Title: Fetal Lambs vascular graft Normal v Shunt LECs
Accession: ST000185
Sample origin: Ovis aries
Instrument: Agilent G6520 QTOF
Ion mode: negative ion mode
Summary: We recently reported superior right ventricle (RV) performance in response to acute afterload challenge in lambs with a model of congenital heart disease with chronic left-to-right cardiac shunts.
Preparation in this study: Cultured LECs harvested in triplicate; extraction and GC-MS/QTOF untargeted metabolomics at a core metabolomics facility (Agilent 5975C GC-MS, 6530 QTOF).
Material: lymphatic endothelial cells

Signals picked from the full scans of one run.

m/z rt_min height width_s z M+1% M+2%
297.273 3.97 2.1e3 10 - - -
311.295 4.01 7.3e3 24 1 26 -
304.987 4.04 1.7e3 83 - - -
194.880 4.16 1.8e3 49 - - -
365.264 4.16 1.7e3 26 - - -
241.073 4.19 2.0e3 20 - - -
379.251 4.22 4.5e3 28 1 35 -
283.265 4.26 3.8e5 26 1 19 2
270.251 4.31 2.0e3 28 - - -
171.102 4.32 3.1e3 27 - - -
351.227 4.34 3.3e3 15 - - -
270.253 4.36 2.1e3 21 - - -
251.096 4.39 6.1e3 22 1 15 -
269.248 4.41 1.1e4 28 - - -
187.098 4.41 1.9e3 33 - - -
276.947 4.41 1.7e3 41 - - -
337.234 4.44 1.6e3 35 - - -
257.239 4.47 4.9e3 31 - - -
351.222 4.51 3.2e3 18 1 30 -
255.233 4.54 2.4e5 30 1 17 -
242.220 4.57 1.7e3 33 - - -
297.244 4.62 2.4e3 34 - - -
242.222 4.66 1.8e3 7 - - -
241.217 4.77 9.1e3 33 - - -
284.265 4.84 1.8e3 7 - - -
228.205 4.86 3.9e3 33 - - -
313.217 4.91 2.1e4 28 - - -
192.993 4.92 3.6e3 150 - - -
1030.012 4.92 2.6e3 179 - - -
227.202 4.94 2.3e4 34 - - -
305.224 4.94 1.9e3 18 - - -
314.221 4.96 5.1e3 28 - - -
193.033 5.02 2.3e3 7 - - -
303.232 5.06 1.4e4 30 1 23 -
301.216 5.06 9.7e3 54 - - -
194.882 5.07 1.7e3 55 - - -
302.220 5.11 2.3e3 49 - - -
213.186 5.12 2.5e3 40 - - -
299.202 5.16 2.7e4 31 1 23 -
188.941 5.21 1.7e3 52 - - -
187.008 5.21 1.6e3 57 - - -
199.170 5.34 6.6e3 43 - - -
193.034 5.37 2.0e3 18 - - -
248.974 5.41 2.5e4 133 - - -
254.901 5.44 2.2e3 51 - - -
297.184 5.47 1.9e3 28 - - -
302.988 5.56 2.0e3 17 - - -
285.185 5.56 1.9e3 25 - - -
188.939 5.62 1.7e3 20 - - -
605.996 5.66 1.6e3 45 - - -
265.148 5.76 1.6e3 45 - - -
192.993 5.79 3.6e3 154 - - -
135.970 5.79 2.4e3 51 - - -
235.008 5.89 5.7e3 211 - - -
202.996 5.91 1.7e3 7 - - -
302.987 6.02 2.0e3 9 - - -
325.187 6.07 1.7e3 11 - - -
1031.981 6.11 2.3e3 91 - - -
188.941 6.19 1.8e3 46 - - -
121.032 6.19 1.7e3 54 - - -
254.903 6.21 1.7e3 13 - - -
193.030 6.32 2.2e3 16 - - -
232.924 6.34 2.0e3 52 - - -
325.185 6.41 2.0e3 115 - - -
311.166 6.44 1.8e3 16 - - -
202.997 6.54 1.7e3 5 - - -
263.037 6.59 2.4e3 10 - - -
194.885 6.59 1.7e3 17 - - -
187.004 6.59 1.6e3 16 - - -
192.883 6.61 1.8e3 132 - - -
233.045 6.64 2.0e3 163 - - -
193.030 6.69 2.2e3 19 - - -
265.148 6.71 2.1e3 130 1 19 -
194.936 6.77 1.8e3 47 - - -
171.138 6.79 4.4e3 159 - - -
201.114 6.82 1.6e3 11 - - -
254.901 6.87 1.9e3 67 - - -
232.924 6.91 1.9e3 43 - - -
157.123 6.94 8.4e3 82 - - -
248.973 6.96 2.0e4 12 - - -
136.936 6.96 1.9e3 80 - - -
187.008 6.96 1.8e3 41 - - -
282.252 7.01 2.3e3 98 - - -
276.946 7.06 1.7e3 11 - - -
302.989 7.07 2.5e3 81 1 23 -
194.884 7.11 1.8e3 23 - - -
247.055 7.12 1.7e3 29 - - -
216.924 7.17 2.0e3 28 - - -
207.068 7.21 8.2e3 414 - - -
244.968 7.21 3.4e3 9 - - -
247.059 7.21 1.8e3 17 - - -
175.043 7.24 1.6e4 469 - - -
325.184 7.26 2.2e3 91 - - -
182.964 7.29 1.7e3 84 - - -
978.977 7.32 1.9e3 323 - - -
143.107 7.36 6.6e3 25 - - -
311.170 7.37 2.0e3 149 1 26 -
438.855 7.37 1.7e3 155 - - -
291.199 7.42 1.9e3 130 - - -
110.975 7.42 1.9e3 11 - - -
